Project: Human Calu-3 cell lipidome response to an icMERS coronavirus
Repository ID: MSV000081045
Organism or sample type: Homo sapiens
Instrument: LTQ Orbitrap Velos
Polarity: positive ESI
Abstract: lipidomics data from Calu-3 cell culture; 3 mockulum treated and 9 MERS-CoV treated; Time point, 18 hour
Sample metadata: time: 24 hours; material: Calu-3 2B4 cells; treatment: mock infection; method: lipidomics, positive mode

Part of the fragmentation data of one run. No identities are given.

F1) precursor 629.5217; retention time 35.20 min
# intense (over 30%)
629.5226,517.3974
# moderate (10 to 30%)
431.3367
# faint (up to 10%)
543.4614,475.3994,461.3343,487.3991,363.2743,614.4996

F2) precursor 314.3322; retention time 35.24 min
# intense (over 30%)
296.2462,297.2986
# moderate (10 to 30%)
254.2407,258.2392,286.3336,269.2558,133.0365
# faint (up to 10%)
187.1840,230.2599,184.1927,229.1535,97.0118,170.0755,305.7394,154.0747,200.1985,172.0782,255.2434

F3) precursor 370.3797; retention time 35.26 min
# intense (over 30%)
195.0360,352.3572
# moderate (10 to 30%)
116.9677
# faint (up to 10%)
329.0080,310.9953,268.9498,353.0433,109.1012

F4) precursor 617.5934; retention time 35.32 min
# intense (over 30%)
320.3057,599.4369
# moderate (10 to 30%)
559.5262,600.6301,558.5117
# faint (up to 10%)
567.3840,606.7814,555.0922,557.3503,561.5304,506.6181,341.3717,601.6713,572.7259,505.5225

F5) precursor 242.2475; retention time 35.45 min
# intense (over 30%)
224.1187
# moderate (10 to 30%)
184.1270,197.0818,201.2438,144.1401
# faint (up to 10%)
123.1233,183.2189,168.2044

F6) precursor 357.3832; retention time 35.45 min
# intense (over 30%)
287.0069,128.9536,212.2362,339.3490,268.9987,156.1753,184.2061
# moderate (10 to 30%)
240.2723,228.0396

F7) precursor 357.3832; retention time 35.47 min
# intense (over 30%)
340.4097,302.2238,269.1647,115.0265,283.1677,321.4007,314.2768,348.9005,156.1668
# moderate (10 to 30%)
135.0292,240.2622,329.2821,296.2625,297.2733,228.2842,341.0887,271.0058,301.2122

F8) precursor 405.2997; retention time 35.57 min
# intense (over 30%)
247.1218,289.2502,387.3921,275.2042,261.0451,141.0798,149.0155,99.0346
# moderate (10 to 30%)
127.1064,85.0881,113.0826,265.1628,307.2619,388.3229
# faint (up to 10%)
361.3454,71.0369,347.1806,319.9344

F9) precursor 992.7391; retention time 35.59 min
# intense (over 30%)
645.5002,627.5838,277.1183,295.2153,517.3934,351.3004
# moderate (10 to 30%)
535.4589,515.4905,533.3833,333.1982,663.6253,553.4626,921.8044,507.5378,369.3313,489.4232,975.8730,811.7219

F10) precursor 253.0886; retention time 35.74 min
# intense (over 30%)
168.9837,196.1700,108.9262,116.9678
# moderate (10 to 30%)
193.0018,236.1982,132.9622,150.9561,195.0378,235.1468,235.1661,138.1267,211.0314,126.9372,122.8408,218.8341,179.9375,119.8906

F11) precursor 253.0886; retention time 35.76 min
# intense (over 30%)
235.2435,211.0412,193.0360,195.0995,196.1625
# moderate (10 to 30%)
207.2348,236.1760,225.1773,221.1046,123.0798
# faint (up to 10%)
138.1595,181.1207,153.0800

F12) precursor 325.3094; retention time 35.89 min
# intense (over 30%)
325.3076,271.2630
# moderate (10 to 30%)
253.2527,95.0853,109.1010
# faint (up to 10%)
97.1009,123.1167,137.1327,111.1167

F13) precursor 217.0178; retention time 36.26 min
# intense (over 30%)
157.1213,199.0730,173.0738
# moderate (10 to 30%)
155.0862,161.0700,111.0454
# faint (up to 10%)
115.1285,130.0126,158.1391,147.0600

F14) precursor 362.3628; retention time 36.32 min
# intense (over 30%)
345.3998,303.2945,344.4033,307.1955
# moderate (10 to 30%)
177.0993,320.2581,193.1693,301.1663,121.0735,306.3458,299.0652,316.1932,209.2428
# faint (up to 10%)
291.3623,321.1876,154.0870,231.2384,327.3350

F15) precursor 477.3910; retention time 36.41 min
# intense (over 30%)
460.4791,435.4641,419.4531,351.2192,445.4613,449.4098,458.3196
# moderate (10 to 30%)
363.3895,468.8205,401.6848,418.4595,392.3839,365.3162,405.3994,195.2500,360.2517,123.0957,225.1829

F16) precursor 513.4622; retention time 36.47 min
# intense (over 30%)
458.3676,495.5605,496.5518,505.0509,402.4183
# moderate (10 to 30%)
401.3441,428.0580,477.4911,453.4814,457.5400,454.5450,387.3368,164.8380,455.5156,123.0395,367.4543,437.2959,469.3764

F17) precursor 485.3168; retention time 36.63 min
# intense (over 30%)
429.2552
# moderate (10 to 30%)
485.3185,373.1925

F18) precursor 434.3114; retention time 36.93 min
# intense (over 30%)
98.9839,105.0695,128.9537,417.3716
# moderate (10 to 30%)
397.4850,140.8559,260.1092,149.1371,344.9591,189.1484,272.8139,153.0328,154.1115

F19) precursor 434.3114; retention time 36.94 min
# intense (over 30%)
417.4517,416.4085
# moderate (10 to 30%)
311.2981,374.3309,426.1635,399.4813,349.2084,235.2601,322.3510
# faint (up to 10%)
275.3261,324.1375,233.1748,263.2931,226.2628,336.3813,378.3206,368.2465,274.2065

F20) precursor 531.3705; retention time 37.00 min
# intense (over 30%)
513.4913
# moderate (10 to 30%)
449.3049,473.3827,475.4756,486.5038,459.4030,488.4860,514.5785,401.3451,471.5141,197.2466,217.0441,457.3029,496.5076,487.3776,522.6140
# faint (up to 10%)
223.1941,495.5105

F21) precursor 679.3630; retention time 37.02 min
# intense (over 30%)
662.7077,661.8765,661.1613,623.4975,184.2074,594.2697,619.8221
# moderate (10 to 30%)
206.8323,618.8259,653.3146,477.5081,453.1999,608.7619,491.5370,670.3652,617.7560,353.2044,547.6146

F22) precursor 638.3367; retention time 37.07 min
# intense (over 30%)
582.2455
# moderate (10 to 30%)
526.1818,393.0834
# faint (up to 10%)
525.1749,394.0881,581.2417

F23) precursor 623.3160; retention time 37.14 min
# intense (over 30%)
434.1573,433.1544,623.3171,244.9975
# moderate (10 to 30%)
147.1169,377.0915,378.0950,435.1597,148.1203,321.0287
# faint (up to 10%)
239.0468,223.0520,322.0322,246.0010,295.1096,296.1132,189.1640

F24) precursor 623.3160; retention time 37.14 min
# intense (over 30%)
434.2186,433.2363
# moderate (10 to 30%)
566.3468,510.2731,435.2308,377.1336,378.1565
# faint (up to 10%)
567.3332,454.1899,352.2231,321.0685,351.2516,509.2755,453.1963,296.1264,239.0761,280.1378,279.1090

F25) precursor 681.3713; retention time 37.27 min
# intense (over 30%)
621.4869,622.4261
# moderate (10 to 30%)
672.9283,663.7963
# faint (up to 10%)
623.6343,184.0598,185.0503,662.6223,561.6777

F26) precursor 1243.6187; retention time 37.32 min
# intense (over 30%)
622.3624,623.3616,621.4125
# faint (up to 10%)
1213.8065

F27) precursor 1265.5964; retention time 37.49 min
# intense (over 30%)
644.3492,645.3459,643.3566

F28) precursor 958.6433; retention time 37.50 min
# intense (over 30%)
509.1852,621.3099
# moderate (10 to 30%)
453.1224,279.1142,565.2477,335.1767,223.0517,271.2057
# faint (up to 10%)
433.1550,215.1430

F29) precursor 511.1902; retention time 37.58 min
# intense (over 30%)
223.0520,511.1906,454.1256,224.0552,455.1286,225.0574
# moderate (10 to 30%)
280.1178,398.0630,279.1141,453.1231,241.0627,399.0659,298.1283,242.0659
# faint (up to 10%)
281.1198,397.0601,297.1253,175.0151

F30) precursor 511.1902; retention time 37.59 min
# intense (over 30%)
454.1508,455.1546
# moderate (10 to 30%)
453.1673,223.0104,280.0989,224.0090
# faint (up to 10%)
279.0591,398.0785,399.0663

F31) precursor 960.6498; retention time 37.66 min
# intense (over 30%)
622.4285,623.4071,621.4289

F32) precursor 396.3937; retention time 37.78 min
# intense (over 30%)
223.0519
# moderate (10 to 30%)
241.0624,159.0804
# faint (up to 10%)
205.0413,175.0153,239.0466,143.0856

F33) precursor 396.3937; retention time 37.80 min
# intense (over 30%)
223.0633,378.3115,379.3416
# moderate (10 to 30%)
241.1075,361.3891
# faint (up to 10%)
336.4116,380.3083,365.3280,360.4304,239.1269,319.3557,339.3441,160.1134,152.0234,205.0557

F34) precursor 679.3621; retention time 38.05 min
# intense (over 30%)
321.9595,661.8744,660.9746,594.2650,662.6394,619.5229,524.3801,621.5526,521.5059,605.3738
# moderate (10 to 30%)
441.3594,411.2346,464.3673,542.7036,563.5214,545.5009,623.4998,643.5150

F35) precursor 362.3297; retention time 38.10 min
# intense (over 30%)
344.3885,345.1951,176.1640,335.1075,362.3246
# moderate (10 to 30%)
164.1709,162.0330,278.0612,302.2234,303.1828,215.0833,347.0145,280.9658,270.1750,306.2288
# faint (up to 10%)
170.0076,280.2446,346.3727

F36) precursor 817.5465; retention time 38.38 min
# intense (over 30%)
576.2516,632.2231
# moderate (10 to 30%)
219.1694
# faint (up to 10%)
688.4579,479.2730,459.3060

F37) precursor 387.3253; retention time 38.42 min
# intense (over 30%)
201.0899
# moderate (10 to 30%)
369.3834,370.3842
# faint (up to 10%)
202.1297,173.0900,352.3902,255.1589,185.0518

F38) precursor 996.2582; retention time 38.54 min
# intense (over 30%)
622.3615,640.0656
# moderate (10 to 30%)
340.0229
# faint (up to 10%)
856.8735,645.2540,911.5999,580.6454,938.6368,594.3213,604.5176

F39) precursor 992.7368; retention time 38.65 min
# intense (over 30%)
975.7200,631.5856,291.1454,273.1674,613.6581,641.5458,277.2333,295.1714,333.2469,957.8012,645.5408,649.5564,627.5931,557.5123,521.6179,921.7020,577.3909
# moderate (10 to 30%)
369.2737

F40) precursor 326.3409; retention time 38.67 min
# intense (over 30%)
250.9967,308.2879,309.1273
# moderate (10 to 30%)
268.2718,228.9843,297.2053,215.1854,267.1436,208.1350,168.1560,284.3154,281.2003,291.1075,140.0430,83.0652
# faint (up to 10%)
196.1988,282.2371,194.1537

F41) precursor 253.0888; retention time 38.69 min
# intense (over 30%)
235.2183,211.0294,195.0962,193.1261,207.1763
# moderate (10 to 30%)
217.2070,137.0666,59.0288,236.1619,168.9517,211.9860
# faint (up to 10%)
175.0924,199.1164,163.0434,143.0966,59.9280

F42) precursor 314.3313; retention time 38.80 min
# intense (over 30%)
229.1527,254.2216
# moderate (10 to 30%)
109.0122,297.2972,208.1582,256.1659,72.0559,169.1012,255.1916
# faint (up to 10%)
82.0047,158.0896,258.2010

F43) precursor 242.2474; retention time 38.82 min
# intense (over 30%)
224.1867,225.2185,183.1913
# moderate (10 to 30%)
197.1442,187.0765,144.9608,200.1101,165.2150
# faint (up to 10%)
199.0091,222.2019,178.0945,168.0851

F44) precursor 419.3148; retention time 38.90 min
# intense (over 30%)
275.0811,127.0056,293.1444
# moderate (10 to 30%)
85.0341,148.9634,261.1422,289.0600,141.0712
# faint (up to 10%)
113.0569,401.3776

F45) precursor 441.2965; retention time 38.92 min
# intense (over 30%)
315.2032,423.3813
# moderate (10 to 30%)
424.4496,381.3505,283.2541,396.8151
# faint (up to 10%)
399.2791,405.4380,309.2875,353.3373,329.1836,357.2527,356.2315,268.9526,311.2557,367.3168,418.9939,322.6783

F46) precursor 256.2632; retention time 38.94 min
# intense (over 30%)
239.2272,238.1826,214.1141,196.1728
# moderate (10 to 30%)
228.1999,151.1047,200.2528,171.0246,124.0179,183.0052,150.1150
# faint (up to 10%)
114.1033,198.2281,221.1748,109.0873,127.0151,122.9721,118.0917

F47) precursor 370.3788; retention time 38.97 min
# intense (over 30%)
195.0359,116.9678
# moderate (10 to 30%)
352.3579
# faint (up to 10%)
268.9489,300.3255,128.9538

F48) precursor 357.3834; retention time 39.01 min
# intense (over 30%)
339.2900
# moderate (10 to 30%)
259.0688
# faint (up to 10%)
323.3348,282.1732,229.2494,299.1578,173.1107,245.1769,338.3263,267.1342,341.3116,293.1852,261.3176,269.0934

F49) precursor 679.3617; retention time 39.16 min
# intense (over 30%)
183.9198,661.5453,621.6419,594.0121,662.5891
# moderate (10 to 30%)
619.5789,373.3627,535.5768,403.1267,479.4624,634.5291,185.0525,594.8558,463.2096,660.4937,418.3897,183.0000,620.5044

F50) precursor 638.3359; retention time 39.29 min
# intense (over 30%)
582.3991
# moderate (10 to 30%)
581.5084
# faint (up to 10%)
526.4089,620.8182,334.3354

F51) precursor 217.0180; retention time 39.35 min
# intense (over 30%)
156.9366,173.0408,199.2400
# moderate (10 to 30%)
155.0478,158.1194
# faint (up to 10%)
171.1657,147.0612,176.0298,175.0874

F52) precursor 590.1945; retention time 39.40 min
# intense (over 30%)
573.4717,572.5711,571.5721
# moderate (10 to 30%)
529.5647,291.3441,555.0722,513.4713
# faint (up to 10%)
335.3407,530.3723,546.4376,545.6830,527.5750,429.5184,445.4357,581.1782,504.9715,461.5558,490.9744

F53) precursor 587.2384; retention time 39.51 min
# intense (over 30%)
570.2916,569.5182
# moderate (10 to 30%)
211.1653,342.0293
# faint (up to 10%)
213.2494,341.0202,340.0856

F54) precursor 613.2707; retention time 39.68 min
# intense (over 30%)
595.7213,357.1717,596.6326,537.2252
# moderate (10 to 30%)
605.5084,578.7867,356.1898,575.4344,577.4074,358.2531,556.4542,467.3409,528.3490,553.4723,594.1730,195.0958,598.7094,555.4923

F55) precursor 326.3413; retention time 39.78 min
# intense (over 30%)
308.3349,251.0821,284.3486
# moderate (10 to 30%)
290.2892,174.9997,309.3427,183.1670,214.2378,265.1469,298.3011,268.1428,266.1878,267.1654,123.0644,195.0823
# faint (up to 10%)
186.1836,181.2325,132.9860

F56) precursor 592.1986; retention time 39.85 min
# intense (over 30%)
574.4857,575.4913,573.6801,507.2638
# moderate (10 to 30%)
532.4924,534.5615,546.8853,533.7855,505.4126,557.5356,447.7794,556.5598,531.5107,514.4665,547.5324,550.4744,450.4135,492.7578

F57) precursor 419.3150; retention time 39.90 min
# intense (over 30%)
275.0524,126.9982,293.1167
# moderate (10 to 30%)
85.0274,148.9189
# faint (up to 10%)
261.1165,289.1376

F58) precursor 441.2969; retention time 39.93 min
# intense (over 30%)
441.3031,315.1505,423.3626
# moderate (10 to 30%)
424.3517,283.2033,383.3519
# faint (up to 10%)
395.4688,422.6580,396.4016,357.0423,377.0920,329.3997,381.1342,171.0269,385.1884,219.1145,309.1929,129.0369

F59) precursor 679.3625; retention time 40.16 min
# intense (over 30%)
661.7277,184.1284,619.5599,662.5950,621.5461
# moderate (10 to 30%)
634.5743,385.3292,660.7567,594.3026,605.4898,437.2715,463.5105,391.3670,595.3799,616.6043,185.1421,534.7799,327.3166

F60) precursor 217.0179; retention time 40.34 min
# intense (over 30%)
173.1398,157.1390,199.0775,155.1226
# moderate (10 to 30%)
129.0858
# faint (up to 10%)
88.0857,158.0874,142.0496,115.1006

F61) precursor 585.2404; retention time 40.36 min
# intense (over 30%)
568.2999,567.6442,211.1978,299.2612,340.0543
# moderate (10 to 30%)
566.7820,525.4332,527.3883,557.7513
# faint (up to 10%)
550.1484,492.0226,539.6455,409.4034,259.1214,477.8553,137.1164,468.4748,550.7849

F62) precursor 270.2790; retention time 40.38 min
# intense (over 30%)
253.1941,252.2343
# moderate (10 to 30%)
212.2607,219.1776,217.2499,111.1509,172.0904,196.9459,206.9898,169.1742
# faint (up to 10%)
261.7871,224.2579,184.9465,160.0886,122.9357,208.0766,227.9969,73.9872

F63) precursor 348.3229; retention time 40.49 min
# intense (over 30%)
330.3613,302.3198
# moderate (10 to 30%)
276.3283,215.0836,95.0988,204.1758,263.0471,334.1991,84.0126,292.0965,289.2505,197.9924
# faint (up to 10%)
245.1569,331.1581,266.2919,321.3984,143.8369,186.2256

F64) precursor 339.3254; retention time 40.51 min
# intense (over 30%)
339.3227,285.2787,95.0852
# moderate (10 to 30%)
109.1010,267.2680,97.1009,123.1168,111.1167
# faint (up to 10%)
137.1324,249.2577,135.1168,151.1481,247.2419,149.1324,265.2521

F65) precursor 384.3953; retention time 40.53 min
# intense (over 30%)
323.3302,103.0752
# moderate (10 to 30%)
128.9535,366.3753
# faint (up to 10%)
338.3386,164.9188,303.8359,115.9056,124.1425,112.9052,273.1545

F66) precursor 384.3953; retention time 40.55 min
# intense (over 30%)
366.3990,367.4154
# moderate (10 to 30%)
175.1765,337.3882,324.3164,328.3010,103.0356,191.1013,304.2916
# faint (up to 10%)
251.1808,168.0900,356.3460,300.1595,171.1272,223.1061,320.9618,266.0110,364.7969

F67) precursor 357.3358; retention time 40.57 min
# intense (over 30%)
339.3402
# moderate (10 to 30%)
321.3867,283.1326,285.3079,205.0169,265.3281,299.2722,313.3715,132.9596,311.2357
# faint (up to 10%)
130.0891,340.0768,329.3406,309.2463,243.2715,203.2024,255.2679,209.1381

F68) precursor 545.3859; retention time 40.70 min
# intense (over 30%)
527.4641,509.6209,483.4519,510.5539,528.6011
# moderate (10 to 30%)
214.9204,318.3419,405.4832,487.0338,426.4183,498.4856,385.9597,460.1311,137.0735,457.4964,403.2640,399.3883,267.1286

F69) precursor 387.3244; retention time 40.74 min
# intense (over 30%)
201.0791
# moderate (10 to 30%)
369.4412,173.1665,219.1644,217.0738
# faint (up to 10%)
327.2876,202.1524,245.2179,243.2140

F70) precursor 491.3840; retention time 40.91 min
# intense (over 30%)
473.4988
# moderate (10 to 30%)
482.9280,474.3214,433.4696,417.5122,455.4637
# faint (up to 10%)
419.3705,403.7469,335.2872,239.1719,472.4611,164.9695,435.3251,392.2906,420.4625,152.9484,295.1492,293.0830

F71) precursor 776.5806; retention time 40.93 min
# intense (over 30%)
184.0067,758.6828
# moderate (10 to 30%)
591.6948,577.6085
# faint (up to 10%)
717.6675

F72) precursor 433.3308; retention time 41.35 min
# intense (over 30%)
127.0153,275.1332,141.0334,289.1571,293.1454,85.0365,307.1665
# moderate (10 to 30%)
99.1267,148.9346
# faint (up to 10%)
415.3980,166.9324,83.0334

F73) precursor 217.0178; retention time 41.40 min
# intense (over 30%)
154.9927,157.1506,173.1686,199.1031
# moderate (10 to 30%)
114.9979,147.1017,118.9920
# faint (up to 10%)
114.1162,200.1906,157.9936,189.1989,175.9725,131.0505

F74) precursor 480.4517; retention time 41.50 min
# intense (over 30%)
462.4927,435.3027,463.4314
# moderate (10 to 30%)
407.4351,445.2071,436.4509,434.4577,422.4103,306.3595,444.1603,406.4561
# faint (up to 10%)
421.3597,301.3037,438.4755,377.4654,339.2871,417.4009,230.0117
